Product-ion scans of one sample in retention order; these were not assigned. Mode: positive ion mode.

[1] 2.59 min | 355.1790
-----
pk 119.060 91
pk 141.046 71
pk 166.892 61
pk 171.093 72
pk 187.054 57
pk 190.052 65
pk 195.096 57
pk 225.078 59
pk 299.185 64
pk 321.173 96
pk 339.184 504
pk 353.161 180
pk 353.201 234
pk 355.177 1000
-----

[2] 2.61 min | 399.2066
-----
pk 107.054 9
pk 115.930 16
pk 131.058 16
pk 213.106 10
pk 321.174 13
pk 339.183 288
pk 340.187 47
pk 341.197 19
pk 357.194 19
pk 393.957 9
pk 397.190 9
pk 399.206 1000
-----

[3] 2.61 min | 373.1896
-----
pk 117.041 70
pk 119.056 66
pk 149.071 91
pk 159.094 70
pk 175.087 73
pk 183.094 91
pk 187.092 72
pk 247.917 87
pk 327.187 89
pk 353.162 77
pk 355.178 299
pk 357.192 88
pk 371.175 683
pk 373.189 1000
-----

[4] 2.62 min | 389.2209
-----
pk 119.056 34
pk 133.073 33
pk 145.077 37
pk 147.053 24
pk 159.093 22
pk 169.079 24
pk 201.109 26
pk 327.182 44
pk 359.181 30
pk 371.176 87
pk 372.174 21
pk 387.168 100
pk 387.205 96
pk 389.222 1000
-----

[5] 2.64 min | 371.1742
-----
pk 107.054 31
pk 131.057 33
pk 133.075 35
pk 147.090 32
pk 161.072 29
pk 219.080 29
pk 287.116 54
pk 309.170 36
pk 327.182 84
pk 337.164 29
pk 353.164 259
pk 354.163 59
pk 355.177 89
pk 371.174 1000
-----

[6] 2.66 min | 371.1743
-----
pk 121.071 48
pk 131.060 66
pk 143.059 62
pk 145.077 48
pk 149.072 120
pk 195.094 50
pk 287.114 55
pk 296.126 68
pk 327.182 115
pk 353.162 281
pk 354.170 54
pk 355.176 115
pk 369.196 61
pk 371.174 1000
-----

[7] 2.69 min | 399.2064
-----
pk 115.932 18
pk 121.072 16
pk 133.080 9
pk 148.101 10
pk 157.074 9
pk 175.126 10
pk 185.108 12
pk 190.039 11
pk 243.117 12
pk 303.147 13
pk 339.182 106
pk 340.187 34
pk 357.191 10
pk 399.206 1000
-----

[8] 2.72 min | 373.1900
-----
pk 131.059 16
pk 143.059 17
pk 157.077 26
pk 169.081 23
pk 181.081 18
pk 195.098 17
pk 199.088 18
pk 209.112 14
pk 227.125 17
pk 311.185 16
pk 355.179 157
pk 357.187 14
pk 371.175 51
pk 373.190 1000
-----

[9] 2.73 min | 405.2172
-----
pk 165.067 101
pk 167.066 83
pk 209.115 100
pk 219.077 101
pk 341.164 98
pk 345.158 125
pk 371.173 99
pk 372.181 93
pk 373.185 182
pk 385.188 168
pk 386.198 86
pk 402.221 96
pk 403.202 1000
pk 405.216 233
-----

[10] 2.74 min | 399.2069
-----
pk 115.930 23
pk 119.058 10
pk 131.058 13
pk 133.942 9
pk 149.071 12
pk 157.075 13
pk 161.111 12
pk 171.092 11
pk 303.143 22
pk 337.168 10
pk 339.183 156
pk 340.184 26
pk 341.196 27
pk 399.207 1000
-----

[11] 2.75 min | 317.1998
-----
pk 105.039 885
pk 107.055 541
pk 119.057 579
pk 131.058 956
pk 133.074 870
pk 145.076 1000
pk 147.092 734
pk 155.061 507
pk 157.077 782
pk 159.093 844
pk 161.072 510
pk 171.094 608
pk 173.110 585
pk 183.095 512
-----

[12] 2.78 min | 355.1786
-----
pk 107.056 50
pk 119.058 49
pk 131.059 70
pk 145.075 81
pk 159.091 46
pk 164.015 60
pk 169.077 70
pk 173.111 57
pk 195.096 51
pk 337.166 344
pk 338.171 74
pk 339.182 235
pk 353.195 52
pk 355.178 1000
-----

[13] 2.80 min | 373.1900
-----
pk 105.039 119
pk 107.055 110
pk 131.058 102
pk 133.075 96
pk 135.054 95
pk 245.098 109
pk 257.137 115
pk 301.129 329
pk 313.130 712
pk 339.184 297
pk 341.161 174
pk 355.177 379
pk 371.174 192
pk 373.189 1000
-----

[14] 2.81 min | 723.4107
-----
pk 313.129 119
pk 339.182 42
pk 355.178 209
pk 356.183 57
pk 357.193 64
pk 371.174 152
pk 372.179 41
pk 373.190 1000
pk 374.193 259
pk 375.200 45
pk 387.170 78
pk 387.203 62
pk 389.184 77
pk 721.394 53
-----

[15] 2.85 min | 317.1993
-----
pk 93.038 717
pk 105.040 1000
pk 119.057 759
pk 131.058 901
pk 133.074 896
pk 143.060 721
pk 145.076 920
pk 147.091 745
pk 149.071 936
pk 157.077 695
pk 159.093 821
pk 169.078 854
pk 171.095 727
pk 183.095 611
-----

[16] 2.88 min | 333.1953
-----
pk 91.021 169
pk 93.038 171
pk 105.039 295
pk 119.057 171
pk 131.059 226
pk 133.075 198
pk 135.054 179
pk 143.060 218
pk 145.076 219
pk 147.091 169
pk 149.071 1000
pk 157.078 174
pk 159.093 196
pk 169.078 206
-----

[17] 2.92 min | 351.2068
-----
pk 91.022 573
pk 93.038 459
pk 105.040 608
pk 107.055 516
pk 119.056 582
pk 131.059 1000
pk 143.060 658
pk 145.076 918
pk 147.055 478
pk 157.077 580
pk 159.093 485
pk 169.077 435
pk 171.093 451
pk 197.112 553
-----

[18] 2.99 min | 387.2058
-----
pk 105.041 43
pk 107.055 53
pk 119.055 42
pk 243.085 46
pk 287.114 79
pk 301.121 41
pk 357.156 58
pk 359.172 41
pk 369.160 45
pk 369.192 48
pk 371.173 83
pk 385.153 56
pk 385.190 413
pk 387.206 1000
-----

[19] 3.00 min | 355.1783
-----
pk 119.057 36
pk 133.075 35
pk 143.059 47
pk 145.077 79
pk 155.061 33
pk 157.078 40
pk 161.072 33
pk 183.092 33
pk 321.170 51
pk 338.169 36
pk 339.183 268
pk 340.187 41
pk 353.161 241
pk 355.179 1000
-----

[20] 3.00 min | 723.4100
-----
pk 259.114 372
pk 313.165 220
pk 355.178 898
pk 356.184 397
pk 357.195 193
pk 371.173 837
pk 372.177 287
pk 373.189 1000
pk 374.192 243
pk 387.172 213
pk 387.206 748
pk 388.210 220
pk 389.187 331
pk 389.216 229
-----

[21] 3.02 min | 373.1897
-----
pk 131.059 84
pk 147.055 64
pk 159.091 48
pk 259.116 203
pk 273.135 49
pk 313.129 183
pk 316.214 60
pk 327.147 92
pk 339.182 57
pk 353.163 53
pk 355.178 152
pk 356.181 49
pk 371.174 1000
pk 373.191 468
-----

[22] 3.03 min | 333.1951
-----
pk 105.040 780
pk 107.056 567
pk 119.057 490
pk 131.059 623
pk 135.055 615
pk 143.059 665
pk 145.075 1000
pk 149.071 829
pk 157.078 560
pk 159.093 533
pk 161.072 686
pk 169.079 524
pk 173.075 824
pk 183.095 491
-----

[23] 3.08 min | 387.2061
-----
pk 337.167 448
pk 338.170 77
pk 355.178 96
pk 369.195 1000
pk 370.198 187
pk 385.190 223
pk 387.206 615
-----

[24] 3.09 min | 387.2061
-----
pk 325.203 32
pk 337.167 527
pk 338.169 57
pk 355.181 87
pk 369.194 1000
pk 370.198 190
pk 385.190 209
pk 387.206 573
-----

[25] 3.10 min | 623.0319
-----
pk 289.930 54
pk 331.944 82
pk 351.949 53
pk 393.963 178
pk 413.969 98
pk 415.965 98
pk 455.983 153
pk 457.980 47
pk 475.990 149
pk 477.985 301
pk 540.004 776
pk 541.004 101
pk 558.016 261
pk 623.032 1000
-----

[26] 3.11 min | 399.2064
-----
pk 115.928 34
pk 119.020 21
pk 133.076 32
pk 133.942 29
pk 147.056 23
pk 159.093 21
pk 171.093 24
pk 185.113 21
pk 339.147 64
pk 339.182 295
pk 340.191 42
pk 355.175 20
pk 397.189 198
pk 399.206 1000
-----

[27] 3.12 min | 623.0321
-----
pk 289.930 64
pk 331.944 109
pk 351.951 76
pk 393.964 203
pk 413.970 109
pk 415.967 122
pk 455.982 176
pk 457.978 62
pk 475.989 219
pk 477.984 353
pk 540.003 830
pk 541.005 105
pk 558.016 312
pk 623.032 1000
-----

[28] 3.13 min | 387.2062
-----
pk 93.038 33
pk 159.092 31
pk 325.203 37
pk 337.167 306
pk 338.167 81
pk 343.184 28
pk 355.181 76
pk 357.199 32
pk 367.179 34
pk 369.195 651
pk 370.202 103
pk 371.180 51
pk 385.192 302
pk 387.205 1000
-----

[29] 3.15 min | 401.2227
-----
pk 115.929 12
pk 121.073 9
pk 145.077 10
pk 169.078 11
pk 197.111 11
pk 303.140 25
pk 339.151 10
pk 339.182 22
pk 340.190 23
pk 341.198 71
pk 342.201 14
pk 399.167 18
pk 399.207 108
pk 401.222 1000
-----

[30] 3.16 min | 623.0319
-----
pk 289.929 50
pk 331.943 85
pk 351.951 64
pk 393.965 165
pk 413.970 116
pk 415.966 106
pk 455.983 183
pk 457.978 46
pk 475.990 200
pk 477.984 307
pk 540.004 848
pk 541.008 94
pk 558.015 274
pk 623.032 1000
-----

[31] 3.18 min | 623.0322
-----
pk 289.931 57
pk 331.943 102
pk 351.948 70
pk 393.964 200
pk 413.971 144
pk 415.967 124
pk 455.982 166
pk 457.979 64
pk 475.990 191
pk 477.985 343
pk 540.004 883
pk 541.006 97
pk 558.016 303
pk 623.032 1000
-----

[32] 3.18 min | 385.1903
-----
pk 135.054 7
pk 187.050 10
pk 211.973 7
pk 299.148 7
pk 323.183 8
pk 337.166 19
pk 341.161 7
pk 357.190 20
pk 359.175 8
pk 367.178 79
pk 368.181 15
pk 369.188 16
pk 383.174 9
pk 385.190 1000
-----

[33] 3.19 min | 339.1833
-----
pk 71.013 32
pk 91.021 36
pk 93.038 60
pk 105.039 43
pk 107.054 43
pk 109.071 49
pk 119.056 106
pk 119.984 152
pk 133.073 88
pk 137.996 1000
pk 147.092 64
pk 151.087 31
pk 161.110 99
pk 339.183 185
-----

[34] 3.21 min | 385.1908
-----
pk 95.053 17
pk 109.073 19
pk 133.074 21
pk 145.074 23
pk 163.049 17
pk 195.097 15
pk 201.108 16
pk 219.083 18
pk 323.186 15
pk 325.204 16
pk 341.159 15
pk 367.181 44
pk 369.196 33
pk 385.191 1000
-----

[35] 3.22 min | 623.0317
-----
pk 289.931 48
pk 331.942 68
pk 351.949 61
pk 393.963 174
pk 413.969 102
pk 415.966 116
pk 455.983 171
pk 457.981 57
pk 475.989 198
pk 477.985 353
pk 540.003 885
pk 541.006 104
pk 558.015 304
pk 623.032 1000
-----

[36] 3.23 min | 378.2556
-----
pk 135.054 132
pk 151.050 319
pk 163.052 746
pk 165.068 1000
pk 177.069 462
pk 189.070 224
pk 191.086 279
pk 203.087 606
pk 205.103 193
pk 273.170 266
pk 283.156 315
pk 301.168 456
pk 333.195 708
pk 334.198 116
-----

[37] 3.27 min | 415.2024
-----
pk 157.079 90
pk 161.073 97
pk 337.168 222
pk 353.163 741
pk 354.165 116
pk 355.179 707
pk 356.181 175
pk 357.188 137
pk 371.174 482
pk 372.180 349
pk 373.190 83
pk 397.193 196
pk 413.186 665
pk 415.201 1000
-----

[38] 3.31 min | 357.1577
-----
pk 145.075 40
pk 169.079 35
pk 181.080 30
pk 257.138 60
pk 297.133 1000
pk 298.136 150
pk 355.177 39
pk 357.158 881
-----

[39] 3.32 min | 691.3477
-----
pk 297.133 214
pk 298.137 38
pk 355.178 35
pk 357.158 1000
pk 358.161 237
pk 359.165 33
-----

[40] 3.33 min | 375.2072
-----
pk 105.039 196
pk 133.075 152
pk 145.076 254
pk 155.061 158
pk 157.077 222
pk 159.093 187
pk 169.079 150
pk 171.094 262
pk 195.098 139
pk 197.111 175
pk 199.093 149
pk 225.148 147
pk 373.189 1000
pk 375.203 160
-----

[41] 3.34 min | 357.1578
-----
pk 119.058 34
pk 143.060 38
pk 145.075 44
pk 159.094 38
pk 169.079 33
pk 171.094 37
pk 197.113 35
pk 209.113 38
pk 257.137 53
pk 297.133 1000
pk 298.136 136
pk 315.146 51
pk 355.179 84
pk 357.158 868
-----

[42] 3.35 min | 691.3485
-----
pk 297.132 286
pk 298.140 52
pk 355.177 147
pk 355.215 30
pk 356.184 31
pk 357.158 1000
pk 358.162 235
pk 358.196 60
pk 359.167 43
pk 359.210 66
pk 372.209 57
pk 373.190 133
pk 688.424 36
-----

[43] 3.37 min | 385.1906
-----
pk 119.060 35
pk 121.036 42
pk 131.059 32
pk 133.073 50
pk 145.075 38
pk 151.050 33
pk 157.076 53
pk 185.112 27
pk 217.143 29
pk 343.172 36
pk 353.163 34
pk 369.197 35
pk 383.180 36
pk 385.191 1000
-----

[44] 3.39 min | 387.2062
-----
pk 105.041 41
pk 129.043 32
pk 143.061 28
pk 145.078 37
pk 147.055 29
pk 169.079 34
pk 171.093 28
pk 187.091 28
pk 343.188 37
pk 357.190 35
pk 367.182 28
pk 371.203 29
pk 385.189 583
pk 387.206 1000
-----

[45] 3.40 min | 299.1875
-----
pk 105.039 119
pk 107.055 68
pk 109.071 68
pk 119.058 154
pk 133.074 157
pk 143.060 68
pk 145.075 150
pk 147.090 68
pk 157.075 89
pk 159.092 96
pk 161.108 132
pk 183.096 76
pk 262.238 1000
pk 263.241 200
-----

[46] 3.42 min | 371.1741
-----
pk 109.073 33
pk 119.056 43
pk 135.093 30
pk 145.077 73
pk 147.090 30
pk 157.077 31
pk 173.073 37
pk 175.090 36
pk 187.094 33
pk 195.099 47
pk 247.916 32
pk 355.177 45
pk 369.196 49
pk 371.174 1000
-----

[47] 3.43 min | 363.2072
-----
pk 133.074 419
pk 145.076 398
pk 157.077 420
pk 159.092 490
pk 169.079 1000
pk 173.073 472
pk 183.096 486
pk 187.091 540
pk 197.113 419
pk 211.129 527
pk 239.162 556
pk 249.147 473
pk 267.160 875
pk 285.171 945
-----

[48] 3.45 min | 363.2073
-----
pk 119.057 672
pk 131.058 521
pk 145.077 711
pk 157.077 563
pk 159.057 482
pk 159.093 529
pk 169.078 1000
pk 183.096 673
pk 187.091 758
pk 197.112 561
pk 211.129 560
pk 249.149 592
pk 267.159 784
pk 285.171 969
-----

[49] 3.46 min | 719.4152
-----
pk 341.199 39
pk 343.213 42
pk 345.228 35
pk 355.179 76
pk 357.194 424
pk 358.196 119
pk 371.172 42
pk 373.190 53
pk 385.190 1000
pk 386.192 201
pk 387.204 180
pk 389.222 39
pk 397.192 37
pk 401.224 40
-----

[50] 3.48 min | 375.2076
-----
pk 143.060 129
pk 155.062 110
pk 157.078 124
pk 159.092 127
pk 169.079 185
pk 171.094 117
pk 181.081 111
pk 195.096 107
pk 251.164 150
pk 269.174 140
pk 345.193 117
pk 355.181 113
pk 373.189 1000
pk 375.207 301
-----

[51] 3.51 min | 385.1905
-----
pk 119.057 43
pk 133.075 39
pk 143.059 61
pk 157.078 44
pk 238.137 39
pk 307.151 58
pk 337.166 52
pk 343.181 46
pk 355.183 62
pk 357.195 39
pk 367.176 109
pk 369.194 104
pk 383.175 116
pk 385.190 1000
-----

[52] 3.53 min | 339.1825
-----
pk 105.041 85
pk 107.054 91
pk 121.069 74
pk 128.034 62
pk 133.074 94
pk 143.060 61
pk 144.064 58
pk 145.077 70
pk 159.053 63
pk 159.091 66
pk 161.072 111
pk 185.111 100
pk 187.128 72
pk 339.182 1000
-----

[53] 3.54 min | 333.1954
-----
pk 105.039 979
pk 107.056 579
pk 119.057 806
pk 131.059 821
pk 133.074 784
pk 143.060 869
pk 145.076 904
pk 155.061 678
pk 157.077 874
pk 159.093 750
pk 163.089 908
pk 169.079 560
pk 171.094 1000
pk 181.080 576
-----

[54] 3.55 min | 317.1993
-----
pk 105.040 925
pk 107.055 660
pk 119.057 946
pk 121.073 733
pk 131.059 659
pk 133.074 899
pk 143.060 611
pk 145.075 878
pk 155.061 624
pk 157.077 737
pk 159.093 1000
pk 169.079 688
pk 183.095 599
pk 197.113 642
-----

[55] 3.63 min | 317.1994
-----
pk 93.038 641
pk 105.039 911
pk 107.055 745
pk 119.057 970
pk 131.059 686
pk 133.074 1000
pk 143.059 692
pk 145.076 965
pk 147.092 736
pk 157.077 975
pk 159.093 841
pk 161.072 561
pk 169.078 579
pk 171.095 569
-----

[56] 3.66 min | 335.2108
-----
pk 93.037 568
pk 107.056 715
pk 119.057 749
pk 131.059 980
pk 133.074 689
pk 143.059 704
pk 145.076 865
pk 147.091 748
pk 157.077 1000
pk 159.093 866
pk 161.072 656
pk 161.108 641
pk 171.093 777
pk 213.144 833
-----

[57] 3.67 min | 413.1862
-----
pk 145.077 37
pk 309.168 111
pk 310.175 48
pk 353.163 860
pk 354.166 180
pk 355.177 132
pk 357.164 29
pk 357.192 40
pk 369.196 62
pk 411.209 26
pk 413.187 1000
-----

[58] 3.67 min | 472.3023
-----
pk 108.020 114
pk 109.072 100
pk 121.036 130
pk 135.090 125
pk 136.047 92
pk 145.076 101
pk 152.045 111
pk 183.025 129
pk 337.264 126
pk 346.262 132
pk 364.269 96
pk 408.303 993
pk 409.304 303
pk 472.303 1000
-----

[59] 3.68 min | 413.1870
-----
pk 107.055 72
pk 131.056 41
pk 147.091 45
pk 183.097 46
pk 209.113 41
pk 309.170 109
pk 310.172 48
pk 353.163 885
pk 354.166 152
pk 355.178 301
pk 356.179 51
pk 357.194 47
pk 369.196 76
pk 413.187 1000
-----

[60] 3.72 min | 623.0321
-----
pk 289.931 53
pk 331.942 76
pk 351.949 55
pk 393.964 183
pk 413.970 120
pk 415.965 118
pk 455.983 151
pk 457.981 45
pk 475.988 179
pk 477.986 301
pk 540.004 820
pk 541.008 78
pk 558.015 263
pk 623.032 1000
-----

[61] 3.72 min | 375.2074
-----
pk 105.040 723
pk 119.057 825
pk 131.058 708
pk 133.074 848
pk 145.076 867
pk 147.091 745
pk 157.077 987
pk 159.092 587
pk 169.078 648
pk 181.080 1000
pk 183.095 590
pk 195.096 794
pk 209.114 890
pk 373.190 797
-----

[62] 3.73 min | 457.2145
-----
pk 155.061 119
pk 319.158 130
pk 337.165 131
pk 339.180 93
pk 379.180 1000
pk 380.184 285
pk 381.191 150
pk 397.190 427
pk 398.197 108
pk 399.206 289
pk 439.203 788
pk 440.203 136
pk 455.202 143
pk 457.214 623
-----

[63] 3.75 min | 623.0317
-----
pk 289.930 57
pk 331.942 78
pk 351.953 57
pk 393.963 184
pk 413.970 105
pk 415.965 92
pk 455.981 152
pk 457.977 45
pk 475.991 132
pk 477.985 297
pk 540.003 850
pk 541.006 110
pk 558.015 300
pk 623.031 1000
-----

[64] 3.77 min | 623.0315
-----
pk 331.944 90
pk 351.950 54
pk 393.963 173
pk 413.969 102
pk 415.964 109
pk 455.983 137
pk 457.980 57
pk 475.989 163
pk 477.985 291
pk 478.985 50
pk 540.004 796
pk 541.006 89
pk 558.015 277
pk 623.031 1000
-----

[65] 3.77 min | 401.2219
-----
pk 155.062 21
pk 159.093 31
pk 321.170 29
pk 339.183 104
pk 340.185 21
pk 341.162 24
pk 341.198 176
pk 342.200 33
pk 343.215 26
pk 381.193 35
pk 383.174 24
pk 383.207 35
pk 399.206 491
pk 401.222 1000
-----

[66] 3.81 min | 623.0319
-----
pk 289.931 36
pk 331.943 92
pk 351.950 51
pk 393.964 154
pk 413.971 121
pk 415.967 110
pk 455.983 137
pk 457.980 45
pk 475.989 181
pk 477.985 322
pk 540.003 780
pk 541.008 80
pk 558.016 268
pk 623.032 1000
-----

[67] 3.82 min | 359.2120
-----
pk 105.040 297
pk 119.057 300
pk 121.073 255
pk 131.058 360
pk 143.059 338
pk 145.075 529
pk 155.061 380
pk 157.077 339
pk 169.078 364
pk 171.094 317
pk 181.079 306
pk 183.096 313
pk 195.096 359
pk 197.113 1000
-----

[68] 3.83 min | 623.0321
-----
pk 289.931 43
pk 331.944 89
pk 351.950 63
pk 393.962 147
pk 413.970 122
pk 415.967 111
pk 455.983 124
pk 457.979 43
pk 475.990 151
pk 477.985 310
pk 540.005 821
pk 541.007 116
pk 558.015 258
pk 623.032 1000
-----

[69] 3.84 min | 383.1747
-----
pk 107.055 242
pk 123.088 175
pk 133.073 176
pk 145.079 327
pk 149.071 188
pk 159.057 236
pk 161.071 215
pk 183.092 202
pk 193.064 215
pk 323.150 795
pk 325.206 194
pk 331.177 298
pk 339.184 246
pk 383.174 1000
-----

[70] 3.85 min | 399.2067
-----
pk 131.058 38
pk 133.074 34
pk 145.075 36
pk 157.078 31
pk 171.093 30
pk 321.171 105
pk 339.183 1000
pk 340.186 179
pk 341.191 37
pk 381.195 60
pk 397.192 47
pk 399.206 561
-----

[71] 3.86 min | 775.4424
-----
pk 339.183 139
pk 340.186 33
pk 397.191 57
pk 399.207 1000
pk 400.210 265
pk 401.219 82
-----

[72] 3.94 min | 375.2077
-----
pk 105.039 807
pk 107.054 428
pk 121.072 497
pk 131.058 579
pk 133.074 606
pk 135.053 490
pk 143.060 377
pk 145.077 615
pk 147.092 482
pk 157.078 572
pk 161.072 405
pk 197.112 699
pk 211.130 386
pk 373.191 1000
-----

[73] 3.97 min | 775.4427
-----
pk 321.171 67
pk 339.183 43
pk 381.196 151
pk 382.198 46
pk 385.191 34
pk 389.222 92
pk 397.190 195
pk 398.195 43
pk 399.207 1000
pk 400.210 220
pk 401.221 228
pk 402.225 55
pk 403.237 247
pk 404.240 42
-----

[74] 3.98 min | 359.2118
-----
pk 105.040 880
pk 119.057 729
pk 131.059 688
pk 133.074 620
pk 143.060 719
pk 145.077 772
pk 155.061 660
pk 157.077 962
pk 159.093 795
pk 169.078 908
pk 181.081 648
pk 183.095 1000
pk 195.096 693
pk 197.112 769
-----

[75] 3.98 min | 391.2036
-----
pk 105.040 110
pk 131.059 106
pk 133.074 113
pk 143.060 107
pk 145.075 80
pk 157.077 123
pk 171.094 88
pk 181.079 156
pk 183.095 83
pk 195.096 113
pk 209.113 143
pk 251.163 85
pk 297.172 99
pk 389.223 1000
-----

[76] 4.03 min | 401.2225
-----
pk 157.075 41
pk 321.169 64
pk 339.182 93
pk 340.187 32
pk 341.198 57
pk 343.217 55
pk 353.198 100
pk 369.198 44
pk 371.210 547
pk 372.214 115
pk 381.195 87
pk 398.234 40
pk 399.207 155
pk 401.222 1000
-----

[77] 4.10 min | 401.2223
-----
pk 143.094 25
pk 321.171 37
pk 339.183 299
pk 340.186 72
pk 341.192 24
pk 353.200 31
pk 371.210 191
pk 372.211 40
pk 381.195 38
pk 399.206 671
pk 401.222 1000
-----

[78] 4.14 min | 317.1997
-----
pk 105.040 938
pk 119.057 985
pk 131.059 920
pk 133.074 938
pk 143.060 733
pk 145.076 1000
pk 147.092 801
pk 157.077 893
pk 159.093 955
pk 169.078 810
pk 171.094 668
pk 183.096 793
pk 197.113 703
pk 253.179 706
-----

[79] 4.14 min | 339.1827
-----
pk 91.020 15
pk 98.946 15
pk 105.040 30
pk 117.039 15
pk 119.056 31
pk 121.074 27
pk 135.053 24
pk 143.064 17
pk 155.062 16
pk 157.078 15
pk 169.079 18
pk 173.109 14
pk 337.169 18
pk 339.182 1000
-----

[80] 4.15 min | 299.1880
-----
pk 105.040 698
pk 119.057 790
pk 131.058 761
pk 133.075 645
pk 143.059 681
pk 145.076 1000
pk 157.077 749
pk 159.093 491
pk 169.078 575
pk 171.094 521
pk 183.096 599
pk 185.112 473
pk 197.113 779
pk 253.179 516
-----

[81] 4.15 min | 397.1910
-----
pk 119.057 132
pk 121.075 102
pk 131.057 172
pk 145.075 152
pk 147.091 74
pk 159.092 203
pk 173.072 83
pk 181.081 73
pk 321.169 261
pk 337.164 249
pk 339.182 1000
pk 340.184 146
pk 381.198 196
pk 397.191 893
-----

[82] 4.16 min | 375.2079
-----
pk 105.039 570
pk 111.051 541
pk 119.057 742
pk 121.073 1000
pk 133.074 653
pk 143.060 712
pk 145.075 778
pk 157.077 911
pk 159.092 820
pk 183.096 514
pk 185.110 786
pk 195.096 612
pk 213.108 786
pk 297.172 862
-----

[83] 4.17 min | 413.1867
-----
pk 119.057 54
pk 131.058 54
pk 143.060 72
pk 155.061 50
pk 240.094 72
pk 245.064 48
pk 279.120 265
pk 295.118 109
pk 338.139 1000
pk 339.143 176
pk 353.163 81
pk 355.180 112
pk 371.213 50
pk 413.187 116
-----

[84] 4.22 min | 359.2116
-----
pk 105.040 686
pk 119.056 714
pk 131.059 729
pk 133.074 772
pk 143.059 794
pk 145.075 837
pk 157.077 772
pk 159.093 816
pk 169.078 754
pk 171.093 702
pk 181.079 669
pk 183.095 866
pk 195.097 666
pk 197.113 1000
-----

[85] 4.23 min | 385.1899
-----
pk 183.096 33
pk 295.066 1000
pk 296.068 142
pk 325.204 33
pk 335.133 77
pk 355.179 71
pk 383.176 48
pk 383.208 46
pk 385.192 165
-----

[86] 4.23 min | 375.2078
-----
pk 119.056 618
pk 121.073 643
pk 131.058 727
pk 133.074 684
pk 143.059 1000
pk 145.076 758
pk 157.078 958
pk 159.093 603
pk 169.078 654
pk 171.094 630
pk 175.090 584
pk 185.111 756
pk 209.114 765
pk 297.172 671
-----

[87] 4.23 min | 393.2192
-----
pk 105.039 280
pk 121.035 278
pk 123.052 234
pk 133.073 238
pk 135.054 243
pk 143.059 210
pk 145.076 348
pk 157.078 203
pk 161.072 231
pk 165.032 1000
pk 167.048 545
pk 171.094 276
pk 181.079 208
pk 351.162 216
-----

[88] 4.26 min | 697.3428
-----
pk 295.063 37
pk 339.184 133
pk 340.188 24
pk 357.146 41
pk 371.215 42
pk 381.188 29
pk 385.185 35
pk 387.204 29
pk 397.190 200
pk 398.194 31
pk 401.224 28
pk 535.287 92
pk 536.287 37
pk 697.343 1000
-----

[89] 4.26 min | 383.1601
-----
pk 107.057 228
pk 149.071 312
pk 159.056 200
pk 161.074 279
pk 163.050 188
pk 169.079 329
pk 177.071 279
pk 179.062 192
pk 205.100 232
pk 275.111 328
pk 295.067 1000
pk 296.067 221
pk 355.181 211
pk 381.195 222
-----

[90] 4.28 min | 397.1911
-----
pk 143.059 141
pk 145.076 110
pk 157.078 125
pk 165.032 454
pk 167.047 239
pk 319.153 131
pk 321.171 123
pk 323.188 113
pk 337.167 932
pk 338.168 182
pk 339.182 819
pk 381.190 110
pk 383.209 108
pk 397.191 1000
-----

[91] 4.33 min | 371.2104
-----
pk 105.039 14
pk 119.057 21
pk 131.059 21
pk 133.073 15
pk 145.077 21
pk 147.093 14
pk 157.078 14
pk 161.110 14
pk 171.091 17
pk 183.097 18
pk 353.200 142
pk 354.202 49
pk 369.195 297
pk 371.210 1000
-----

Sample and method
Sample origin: Lobophytum sp.
Acquired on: maXis
Material: soft coral extract
Project: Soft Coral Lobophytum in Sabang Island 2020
